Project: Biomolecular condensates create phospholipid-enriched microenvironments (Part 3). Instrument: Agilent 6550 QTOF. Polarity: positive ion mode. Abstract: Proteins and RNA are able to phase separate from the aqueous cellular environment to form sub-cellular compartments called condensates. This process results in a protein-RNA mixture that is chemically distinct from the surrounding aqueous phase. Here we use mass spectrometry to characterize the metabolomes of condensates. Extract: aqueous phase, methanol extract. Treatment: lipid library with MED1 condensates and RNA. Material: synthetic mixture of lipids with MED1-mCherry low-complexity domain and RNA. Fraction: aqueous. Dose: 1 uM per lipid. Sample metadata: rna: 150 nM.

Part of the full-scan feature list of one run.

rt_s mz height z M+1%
1565 185.118 7.5e3 - -
1567 127.076 2.0e4 - -
1567 167.107 1.3e4 - -
1567 280.197 8.7e3 - -
1568 163.040 3.8e4 - -
1568 199.170 2.0e4 - -
1568 280.164 1.6e4 - -
1568 254.148 1.4e4 - -
1568 275.257 1.3e4 - -
1568 264.243 1.2e4 - -
1568 137.097 1.1e4 - -
1568 211.206 1.0e4 - -
1568 250.114 1.0e4 - -
1568 255.195 9.2e3 - -
1568 344.212 9.1e3 - -
1569 197.119 1.2e4 - -
1569 99.045 1.1e4 - -
1569 122.097 1.0e4 - -
1571 333.168 2.7e4 - -
1571 323.186 2.7e4 - -
1572 215.129 4.2e4 - -
1572 162.100 3.6e4 - -
1572 331.101 2.8e4 - -
1572 211.099 1.8e4 - -
1572 256.192 1.4e4 - -
1572 271.205 1.0e4 - -
1572 270.144 9.2e3 - -
1572 119.088 9.0e3 - -
1573 249.179 3.9e4 - -
1573 155.064 3.3e4 - -
1573 187.090 2.1e4 - -
1573 284.200 1.3e4 - -
1573 256.185 1.3e4 - -
1573 363.152 1.2e4 - -
1573 217.115 1.2e4 - -
1573 266.177 1.2e4 - -
1573 197.112 1.0e4 - -
1573 143.101 9.7e3 - -
1574 265.254 3.6e4 - -
1574 313.194 3.0e4 - -
1574 207.102 8.6e3 - -
1575 160.055 4.1e4 - -
1575 295.098 3.9e4 - -
1575 177.082 3.3e4 - -
1575 219.167 3.3e4 - -
1575 347.177 2.6e4 - -
1575 323.179 2.6e4 - -
1575 333.161 2.6e4 - -
1575 132.060 1.9e4 - -
1575 199.163 1.9e4 - -
1575 219.098 1.8e4 - -
1575 175.105 1.8e4 - -
1575 123.038 1.7e4 - -
1575 358.218 1.5e4 - -
1575 287.230 1.5e4 - -
1575 201.106 1.4e4 - -
1575 195.168 1.3e4 - -
1575 353.230 1.2e4 - -
1575 201.082 1.2e4 - -
1575 228.226 1.1e4 - -
1575 229.173 1.1e4 - -
1575 281.204 1.1e4 - -
1575 247.163 1.0e4 - -
1576 227.130 1.5e4 - -
1576 143.107 1.1e4 - -
1576 247.169 9.9e3 - -
1576 243.171 8.5e3 - -
1577 102.092 1.2e4 - -
1577 253.247 1.1e4 - -
1578 269.168 4.0e4 1 29
1578 215.122 4.0e4 - -
1578 327.201 3.7e4 - -
1578 265.247 3.5e4 - -
1578 338.227 3.5e4 - -
1578 224.122 3.5e4 - -
1578 316.077 2.9e4 - -
1578 299.156 2.9e4 - -
1578 291.260 2.6e4 - -
1578 203.134 2.5e4 - -
1578 163.069 2.5e4 - -
1578 255.153 2.4e4 - -
1578 247.124 2.3e4 - -
1578 127.070 1.9e4 - -
1578 95.080 1.9e4 - -
1578 153.085 1.9e4 - -
1578 211.092 1.7e4 - -
1578 223.120 1.6e4 - -
1578 289.242 1.6e4 - -
1578 273.215 1.5e4 - -
1578 239.192 1.4e4 - -
1578 242.169 1.4e4 - -
1578 123.075 1.4e4 - -
1578 279.223 1.4e4 - -
1578 251.122 1.3e4 - -
1578 236.091 1.3e4 - -
1578 249.140 1.2e4 - -
1578 339.221 1.2e4 - -
1578 133.045 1.2e4 - -
1578 163.105 1.1e4 - -
1578 275.250 1.1e4 - -
1578 102.086 1.1e4 - -
1578 303.263 8.8e3 - -
1579 227.202 2.7e4 - -
1579 255.159 2.5e4 - -
1579 267.195 2.2e4 - -
1579 223.126 1.6e4 - -
1579 109.065 1.3e4 - -
1579 121.064 1.2e4 - -
1579 241.180 1.1e4 - -
1580 313.188 2.9e4 - -
1580 241.210 2.5e4 - -
1580 259.192 1.8e4 - -
1580 261.235 1.6e4 - -
1580 233.184 1.4e4 - -
1580 185.148 1.3e4 - -
1580 261.215 1.3e4 - -
1580 282.238 1.3e4 - -
1580 177.121 1.2e4 - -
1580 181.153 1.2e4 - -
1580 121.045 1.1e4 - -
1580 241.173 9.9e3 - -
1581 107.050 3.5e4 - -
1581 181.051 2.5e4 - -
1581 306.131 2.4e4 - -
1581 163.076 2.4e4 - -
1581 344.116 2.3e4 - -
1581 420.333 2.3e4 - -
1581 153.092 2.0e4 - -
1581 261.222 1.5e4 - -
1581 281.250 1.1e4 - -
1582 195.096 3.4e4 - -
1582 137.054 2.9e4 - -
1582 227.154 2.8e4 - -
1582 191.100 2.3e4 - -
1582 420.327 2.2e4 - -
1582 210.115 1.8e4 - -
1582 155.101 1.6e4 - -
1582 193.116 1.5e4 - -
1582 340.209 1.5e4 - -
1582 292.192 1.4e4 - -
1582 109.096 1.4e4 - -
1582 314.090 1.3e4 - -
1582 264.237 1.1e4 - -
1582 179.137 1.1e4 - -
1582 267.225 1.1e4 - -
1582 327.072 1.0e4 - -
1582 255.187 9.9e3 - -
1583 261.110 3.2e4 - -
1583 195.139 1.9e4 - -
1583 292.200 1.5e4 - -
1583 242.176 1.5e4 - -
1583 207.139 9.4e3 - -
1583 159.103 9.3e3 - -
1583 143.081 9.1e3 - -
1584 629.151 1.2e4 - -
1585 205.087 2.4e4 - -
1585 269.248 2.1e4 - -
1585 213.113 1.7e4 - -
1585 233.191 1.5e4 - -
1585 181.160 1.3e4 - -
1585 239.233 9.9e3 - -
1586 261.243 1.8e4 - -
1586 211.133 1.3e4 - -
1586 251.129 1.2e4 - -
1586 233.155 9.9e3 - -
1587 328.213 3.1e4 - -
1587 227.160 2.9e4 - -
1587 259.198 1.9e4 - -
1587 193.123 1.6e4 - -
1590 285.171 2.9e4 - -
1590 138.092 2.8e4 - -
1590 155.107 1.8e4 - -
1590 109.102 1.6e4 - -
1590 247.227 1.6e4 - -
1590 258.177 1.5e4 - -
1590 340.216 1.4e4 - -
1590 211.170 1.3e4 - -
1590 249.147 1.2e4 - -
1590 232.156 1.1e4 - -
1592 267.125 4.3e4 - -
1592 249.186 3.9e4 - -
1592 249.222 3.9e4 - -
1592 239.128 2.7e4 - -
1592 213.149 2.6e4 - -
1592 247.206 1.6e4 - -
1592 133.051 1.1e4 - -
1592 105.034 9.3e3 - -
1593 205.160 2.6e4 - -
1593 191.107 2.3e4 - -
1593 223.126 1.8e4 - -
1593 240.168 1.5e4 - -
1593 291.230 1.4e4 - -
1593 111.081 1.3e4 - -
1593 269.209 1.1e4 - -
1593 341.198 2.5e4 - -
1593 102.092 1.1e4 - -
1594 310.126 2.0e4 - -
1594 449.289 1.1e4 - -
1594 303.270 9.3e3 - -
1595 291.267 2.5e4 - -
